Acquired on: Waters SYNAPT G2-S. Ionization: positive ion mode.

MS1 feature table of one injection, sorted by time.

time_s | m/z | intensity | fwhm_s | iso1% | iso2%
592 | 835.692 | 7.5e3 | 21 | - | -
592 | 140.995 | 5.8e3 | 16 | - | -
592 | 722.724 | 5.5e3 | 29 | - | -
592 | 735.717 | 4.9e3 | 17 | - | -
592 | 775.653 | 3.9e3 | 17 | - | -
592 | 751.747 | 2.9e3 | 16 | - | -
592 | 839.152 | 2.1e3 | 34 | - | -
592 | 840.150 | 2.0e3 | 26 | - | -
592 | 815.585 | 1.4e3 | 21 | - | -
595 | 746.627 | 7.6e3 | 16 | - | -
595 | 414.761 | 7.5e3 | 21 | - | -
595 | 808.665 | 7.4e3 | 12 | - | -
595 | 468.728 | 7.4e3 | 24 | - | -
595 | 764.656 | 7.1e3 | 16 | - | -
595 | 512.737 | 6.9e3 | 16 | - | -
595 | 748.625 | 6.4e3 | 21 | - | -
595 | 648.649 | 5.8e3 | 21 | - | -
595 | 192.906 | 5.6e3 | 17 | - | -
595 | 626.745 | 5.5e3 | 21 | - | -
595 | 488.834 | 5.2e3 | 17 | - | -
595 | 528.768 | 4.8e3 | 12 | - | -
595 | 724.724 | 4.5e3 | 17 | - | -
595 | 568.703 | 4.4e3 | 16 | - | -
595 | 670.753 | 4.2e3 | 12 | - | -
595 | 292.881 | 3.8e3 | 17 | - | -
595 | 768.731 | 3.8e3 | 21 | - | -
595 | 430.792 | 3.8e3 | 16 | - | -
595 | 777.646 | 3.5e3 | 21 | - | -
595 | 756.677 | 3.2e3 | 12 | - | -
595 | 246.004 | 2.8e3 | 26 | - | -
595 | 710.687 | 2.6e3 | 21 | - | -
595 | 376.825 | 2.4e3 | 12 | - | -
595 | 810.135 | 1.1e3 | 50 | - | -
600 | 590.609 | 6.4e3 | 21 | - | -
600 | 550.673 | 6.3e3 | 16 | - | -
600 | 454.695 | 6.0e3 | 24 | - | -
600 | 132.077 | 5.5e3 | 21 | - | -
600 | 704.618 | 4.9e3 | 25 | - | -
600 | 592.607 | 4.8e3 | 12 | - | -
600 | 372.750 | 4.8e3 | 38 | - | -
